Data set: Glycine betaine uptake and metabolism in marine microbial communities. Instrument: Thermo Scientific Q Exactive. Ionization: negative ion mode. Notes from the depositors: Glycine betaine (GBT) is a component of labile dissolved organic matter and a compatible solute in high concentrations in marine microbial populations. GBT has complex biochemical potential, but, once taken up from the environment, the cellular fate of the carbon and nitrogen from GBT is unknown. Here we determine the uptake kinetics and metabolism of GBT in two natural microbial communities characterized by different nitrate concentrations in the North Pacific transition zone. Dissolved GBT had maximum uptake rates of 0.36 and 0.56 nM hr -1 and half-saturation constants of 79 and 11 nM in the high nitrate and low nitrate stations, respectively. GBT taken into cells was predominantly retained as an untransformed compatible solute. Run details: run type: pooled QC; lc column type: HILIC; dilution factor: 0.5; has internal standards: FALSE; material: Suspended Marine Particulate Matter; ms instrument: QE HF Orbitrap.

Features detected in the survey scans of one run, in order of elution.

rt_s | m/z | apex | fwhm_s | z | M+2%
1019 | 178.0617 | 1.1e5 | 8 | - | -
1020 | 150.0665 | 6.1e5 | 17 | - | -
1020 | 123.0554 | 5.6e5 | 7 | - | -
1020 | 124.0506 | 5.1e5 | 8 | - | -
1020 | 107.0240 | 5.0e5 | 8 | - | -
1020 | 93.0083 | 3.9e5 | 11 | - | -
1020 | 138.0663 | 3.8e5 | 10 | - | -
1020 | 99.0189 | 3.8e5 | 7 | - | -
1020 | 137.0348 | 2.6e5 | 8 | - | -
1020 | 173.0827 | 2.4e5 | 12 | - | -
1020 | 94.0287 | 2.3e5 | 9 | - | -
1020 | 184.0623 | 2.0e5 | 16 | - | -
1020 | 96.0556 | 2.0e5 | 25 | - | -
1020 | 152.0458 | 2.0e5 | 9 | - | -
1020 | 140.0457 | 1.9e5 | 8 | - | -
1020 | 108.0556 | 1.8e5 | 8 | - | -
1020 | 139.0504 | 1.8e5 | 8 | - | -
1020 | 100.0393 | 1.7e5 | 24 | - | -
1020 | 191.0935 | 1.5e5 | 7 | - | -
1020 | 150.0299 | 1.4e5 | 6 | - | -
1021 | 96.0080 | 1.7e5 | 14 | - | -
1021 | 101.0233 | 1.1e5 | 13 | - | -
1022 | 84.0192 | 2.2e5 | 7 | - | -
1022 | 280.9058 | 2.0e5 | 65 | - | -
1022 | 138.0300 | 1.5e5 | 5 | - | -
1022 | 121.0397 | 3.0e5 | 11 | - | -
1022 | 146.0352 | 2.2e5 | 14 | - | -
1022 | 249.9703 | 1.5e5 | 22 | - | -
1022 | 180.0772 | 9.5e4 | 7 | - | -
1023 | 61.0170 | 4.8e5 | 11 | - | -
1023 | 160.0509 | 2.9e5 | 25 | - | -
1023 | 119.0241 | 2.7e5 | 17 | - | -
1023 | 228.0890 | 1.6e5 | 23 | - | -
1024 | 91.0210 | 2.1e5 | 34 | - | -
1025 | 339.9047 | 2.0e5 | 12 | - | -
1025 | 114.9352 | 1.9e5 | 62 | - | -
1025 | 105.9348 | 1.3e5 | 28 | - | -
1026 | 116.9334 | 1.1e5 | 10 | - | -
1027 | 256.9468 | 1.3e5 | 9 | - | -
1027 | 117.0190 | 1.1e5 | 12 | - | -
1027 | 85.0284 | 1.1e5 | 11 | - | -
1028 | 165.0774 | 1.6e5 | 7 | - | -
1029 | 61.0359 | 3.0e5 | 29 | - | -
1029 | 113.0345 | 2.4e5 | 6 | - | -
1029 | 72.0079 | 1.7e5 | 15 | - | -
1029 | 123.0190 | 1.5e5 | 7 | - | -
1029 | 265.9105 | 1.5e5 | 13 | - | -
1029 | 138.0298 | 1.2e5 | 5 | - | -
1029 | 127.0503 | 1.2e5 | 11 | - | -
1029 | 338.8964 | 1.1e5 | 9 | - | -
1031 | 108.0192 | 4.9e5 | 6 | - | -
1031 | 65.9972 | 3.9e5 | 7 | - | -
1031 | 166.0616 | 2.3e5 | 25 | - | -
1031 | 111.0189 | 2.3e5 | 7 | - | -
1032 | 227.9681 | 2.3e5 | 15 | - | -
1033 | 123.9011 | 1.2e5 | 9 | - | -
1034 | 61.0266 | 2.4e5 | 18 | - | -
1035 | 61.0041 | 4.8e5 | 7 | - | -
1035 | 205.1595 | 1.8e5 | 146 | - | -
1036 | 248.9225 | 1.6e5 | 33 | - | -
1037 | 101.0233 | 1.6e5 | 6 | - | -
1037 | 214.9336 | 9.9e4 | 9 | - | -
1038 | 131.0354 | 6.7e5 | 7 | - | -
1038 | 60.9673 | 4.6e5 | 9 | - | -
1038 | 161.0827 | 1.3e5 | 9 | - | -
1039 | 85.0284 | 9.2e4 | 8 | - | -
1040 | 249.9704 | 1.1e5 | 5 | - | -
1042 | 61.0097 | 1.7e5 | 24 | - | -
1042 | 134.9810 | 1.2e5 | 22 | - | -
1044 | 116.0244 | 2.6e5 | 8 | - | -
1044 | 256.9112 | 1.9e5 | 84 | - | -
1045 | 171.1386 | 1.0e5 | 7 | - | -
1046 | 94.9795 | 6.8e5 | 247 | - | -
1046 | 129.0911 | 1.3e5 | 9 | - | -
1047 | 84.0192 | 1.3e5 | 8 | - | -
1048 | 249.9704 | 1.4e5 | 27 | - | -
1048 | 165.0186 | 1.1e5 | 9 | - | -
1049 | 60.9789 | 2.6e5 | 13 | - | -
1049 | 232.9239 | 1.3e5 | 8 | - | -
1049 | 112.9982 | 1.0e5 | 6 | - | -
1050 | 173.0462 | 2.2e5 | 22 | - | -
1050 | 190.0729 | 1.4e5 | 9 | - | -
1050 | 225.0892 | 1.4e5 | 6 | - | -
1050 | 94.0287 | 1.3e5 | 8 | - | -
1050 | 101.0233 | 1.3e5 | 12 | - | -
1051 | 162.9594 | 1.2e5 | 14 | - | -
1051 | 89.0232 | 9.9e4 | 11 | - | -
1052 | 105.0447 | 7.3e5 | 11 | - | -
1052 | 124.0506 | 5.7e5 | 11 | - | -
1052 | 108.0192 | 4.9e5 | 29 | - | -
1052 | 97.0396 | 4.1e5 | 32 | - | -
1052 | 160.0509 | 2.8e5 | 15 | - | -
1052 | 173.0826 | 2.4e5 | 28 | - | -
1052 | 76.0028 | 2.3e5 | 8 | - | -
1052 | 140.0457 | 2.2e5 | 24 | - | -
1052 | 67.0290 | 1.9e5 | 11 | - | -
1052 | 104.0244 | 1.7e5 | 8 | - | -
1052 | 133.9842 | 1.5e5 | 21 | - | -
1052 | 164.0824 | 9.7e4 | 9 | - | -
1054 | 60.9568 | 3.0e5 | 26 | - | -
